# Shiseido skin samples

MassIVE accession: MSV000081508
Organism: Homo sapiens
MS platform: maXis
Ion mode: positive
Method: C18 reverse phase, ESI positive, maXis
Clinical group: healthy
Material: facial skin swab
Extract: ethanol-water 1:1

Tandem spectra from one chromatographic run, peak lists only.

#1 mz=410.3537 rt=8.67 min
84.042,28.8;101.057,40.6;130.050,100.0;131.049,59.8;134.999,23.5;213.163,24.2;294.890,29.5;295.026,38.8;325.183,25.6;368.842,7.8;395.268,30.6

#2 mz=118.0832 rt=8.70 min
92.946,8.5;118.085,100.0

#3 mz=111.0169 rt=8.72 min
92.946,52.4;100.013,100.0

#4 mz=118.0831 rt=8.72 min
118.086,100.0;118.354,10.1

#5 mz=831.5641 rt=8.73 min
102.102,78.9;128.123,80.7;157.107,98.1;190.053,62.4;257.140,77.1;320.790,76.1;352.804,81.6;412.928,64.2;435.237,74.3;661.456,78.0;737.537,81.6;767.892,78.0;784.461,94.5;828.843,100.0

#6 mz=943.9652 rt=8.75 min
99.081,21.8;359.128,23.7;362.240,16.1;471.159,16.6;493.345,20.8;571.883,21.1;591.083,24.5;620.637,17.4;643.363,22.1;661.712,28.1;748.558,21.8;811.555,18.7;841.181,17.6;943.970,100.0

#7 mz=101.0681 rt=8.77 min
100.109,18.4;101.068,100.0;101.176,2.4;101.217,4.0

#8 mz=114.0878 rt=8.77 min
114.051,19.2;114.070,47.8;114.092,100.0

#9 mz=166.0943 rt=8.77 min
124.084,100.0;125.083,64.1;142.078,57.5;149.067,55.7

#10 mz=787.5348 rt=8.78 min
184.075,73.3;190.898,100.0;249.990,59.6;348.158,69.2;381.339,63.7;432.970,78.8;587.665,54.1;590.900,54.1;623.403,58.2;656.079,76.0;691.412,78.8;700.092,78.8;738.667,50.7;784.622,52.7

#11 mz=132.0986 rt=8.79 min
86.094,37.7;111.087,4.2;115.962,18.1;116.970,13.0;117.954,14.1;119.953,20.8;132.100,100.0

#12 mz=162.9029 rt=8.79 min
116.950,100.0;150.119,20.9

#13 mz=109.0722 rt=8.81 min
99.545,100.0;99.841,33.9

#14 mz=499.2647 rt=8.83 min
162.905,64.6;165.060,39.3;283.819,31.3;284.819,54.7;285.809,100.0;324.810,44.0;338.221,42.0;384.064,53.3;387.002,18.7;401.801,50.6;419.344,25.3;422.242,54.7;452.132,34.7;481.427,36.0

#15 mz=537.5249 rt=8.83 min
253.039,3.3;253.259,3.7;254.244,7.1;272.272,3.2;281.295,12.9;282.278,100.0;282.334,3.7;283.281,31.9;284.313,5.0;299.302,17.1;300.310,5.9;371.094,5.3;431.990,3.8;497.331,5.3

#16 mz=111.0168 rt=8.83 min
110.015,42.6;110.058,23.1;110.074,32.5;111.051,48.0;111.075,100.0

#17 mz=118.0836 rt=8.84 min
117.042,15.5;118.047,17.5;118.085,100.0

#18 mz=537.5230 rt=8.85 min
232.990,2.5;239.237,3.0;281.298,19.8;282.278,100.0;282.818,2.8;283.283,26.1;283.311,3.9;284.281,3.9;299.305,28.4;300.310,3.5;342.778,2.7;421.228,3.3;448.808,3.2;477.294,3.3

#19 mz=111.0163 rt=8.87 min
100.509,100.0

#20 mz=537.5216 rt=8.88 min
281.294,29.4;282.278,100.0;283.281,23.6;299.306,14.3;300.309,6.9;309.322,2.0

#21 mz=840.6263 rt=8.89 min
101.092,8.0;138.147,5.9;178.109,6.2;199.168,8.0;227.200,100.0;228.205,12.9;255.239,7.4;448.298,5.8;505.335,9.9;538.861,11.2;559.520,9.6;636.058,11.8;675.040,6.4;809.535,7.2

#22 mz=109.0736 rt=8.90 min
109.075,100.0;109.095,22.4

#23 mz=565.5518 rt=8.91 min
109.106,40.0;115.976,28.6;282.278,100.0;286.824,35.9;309.328,65.8;310.310,75.1;311.318,29.0;330.361,23.8;362.175,26.9;365.012,42.4;390.302,26.2;427.103,25.9;487.359,39.7;562.517,36.2

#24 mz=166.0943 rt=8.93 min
110.060,40.6;124.087,100.0;125.080,35.3;125.125,18.4

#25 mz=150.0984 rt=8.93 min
132.969,100.0

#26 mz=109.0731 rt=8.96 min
92.049,21.5;109.074,100.0

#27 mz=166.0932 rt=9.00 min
97.087,3.8;107.005,21.8;124.085,22.8;166.097,100.0

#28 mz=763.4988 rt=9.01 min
98.067,11.2;101.071,100.0;102.072,10.1;125.065,13.1;149.040,12.8;159.143,11.8;162.908,12.0;229.062,12.8;266.261,14.6;425.718,8.9;434.733,9.0;706.789,14.8;761.085,14.6;761.831,9.0

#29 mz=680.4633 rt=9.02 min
327.087,13.1;383.141,8.4;439.199,24.9;440.204,11.1;495.267,39.8;496.268,11.3;551.325,43.9;552.328,18.2;607.387,30.4;608.398,11.6;663.454,100.0;664.452,51.4;665.457,11.0;677.453,5.6

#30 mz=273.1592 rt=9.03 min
215.074,100.0

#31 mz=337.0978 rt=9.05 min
80.945,52.1;132.986,67.2;142.939,56.2;247.168,50.7;281.161,49.4;292.838,54.8;318.815,18.5;335.223,100.0;335.278,48.0

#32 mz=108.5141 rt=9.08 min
108.078,100.0

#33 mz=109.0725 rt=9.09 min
107.658,6.1;108.516,15.0;109.076,100.0

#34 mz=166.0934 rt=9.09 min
124.085,100.0;125.082,64.1;148.083,11.9

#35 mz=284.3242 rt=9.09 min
82.944,46.9;148.957,71.9;158.014,100.0;161.084,53.1;161.119,19.8;212.875,53.1;232.901,64.6;235.901,65.7;243.894,99.0;256.889,87.5;261.900,89.6

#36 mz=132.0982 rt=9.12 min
86.094,46.2;86.118,16.4;87.097,22.3;111.020,17.9;116.976,21.2;120.027,27.1;132.101,100.0

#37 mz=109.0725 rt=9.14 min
87.001,28.5;109.075,100.0

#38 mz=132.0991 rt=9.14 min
86.094,37.3;100.012,25.6;110.014,12.4;111.018,21.7;112.018,11.4;118.967,4.8;132.102,100.0

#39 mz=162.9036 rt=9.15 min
162.051,19.0;162.075,23.6;162.101,56.7;162.909,24.3;163.096,100.0

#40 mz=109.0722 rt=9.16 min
96.049,3.2;109.074,100.0

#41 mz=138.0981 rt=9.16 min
97.090,50.3;110.078,47.9;138.099,100.0

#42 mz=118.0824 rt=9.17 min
113.200,2.8;118.085,100.0

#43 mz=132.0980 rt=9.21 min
86.094,28.8;87.103,21.9;100.510,8.9;132.099,100.0

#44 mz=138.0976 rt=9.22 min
137.079,29.0;137.110,52.5;138.102,100.0

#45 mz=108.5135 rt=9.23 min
99.514,100.0

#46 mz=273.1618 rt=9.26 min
215.102,56.1;255.155,76.5;271.187,100.0

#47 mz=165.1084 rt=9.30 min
83.058,23.8;119.954,26.2;124.088,21.5;138.125,17.6;165.108,100.0

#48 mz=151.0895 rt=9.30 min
118.963,100.0;135.051,69.6;135.979,30.4

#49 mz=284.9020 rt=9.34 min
219.898,50.4;226.161,100.0;243.885,31.2;267.178,65.1;268.999,67.0;269.248,45.8

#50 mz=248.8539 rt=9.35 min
80.949,100.0;82.945,20.3;124.093,28.2;160.134,4.7;207.124,25.1;218.074,14.8;229.946,13.7;247.153,19.3

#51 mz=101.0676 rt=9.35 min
94.754,2.3;101.070,100.0

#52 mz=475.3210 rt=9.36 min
123.050,17.2;244.838,12.9;247.159,12.9;248.865,13.1;306.892,8.6;308.811,13.2;309.132,8.8;428.115,9.5;428.299,6.9;428.754,8.6;472.252,11.4;473.234,9.1;473.306,16.4;475.320,100.0

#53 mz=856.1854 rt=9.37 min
223.063,50.6;226.055,52.3;259.886,55.8;287.011,40.7;299.061,96.5;300.061,72.7;356.068,44.8;356.227,62.8;358.073,100.0;361.036,60.5;376.088,48.3;414.147,66.8;561.110,40.1;661.482,40.1

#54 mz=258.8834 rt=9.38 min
90.975,100.0;123.057,40.6;126.070,22.8;239.937,20.1;257.139,29.5

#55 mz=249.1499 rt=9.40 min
80.948,79.6;124.087,26.7;229.946,27.6;230.050,21.3;249.154,100.0

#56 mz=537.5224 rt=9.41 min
132.985,11.5;160.030,15.4;175.005,20.4;190.899,22.9;230.889,12.5;282.277,100.0;283.281,21.5;284.283,15.4;298.890,10.2;299.310,27.5;371.178,13.3;477.291,14.0;479.178,12.7;487.993,22.7

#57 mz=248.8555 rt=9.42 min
80.948,100.0;90.976,82.7;184.884,40.9;204.091,96.4;211.949,50.9;216.043,54.5;221.924,40.9;232.022,77.3;247.080,55.4;247.118,50.9

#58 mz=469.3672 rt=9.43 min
137.054,73.8;148.047,63.5;176.957,16.8;176.993,100.0;238.019,87.8;258.818,24.3;282.971,48.6;287.172,66.4;303.027,60.7;467.408,38.3

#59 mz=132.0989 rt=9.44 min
87.102,46.2;98.960,4.3;101.009,37.2;110.013,38.3;115.962,24.5;132.102,100.0

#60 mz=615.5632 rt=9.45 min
176.076,100.0;200.957,66.4;268.962,44.0;298.788,41.6;360.017,40.0;373.205,73.6;376.939,45.6;448.783,51.2;478.892,47.2;487.282,61.6;613.346,43.2;613.436,39.2;613.491,55.2;613.572,38.4
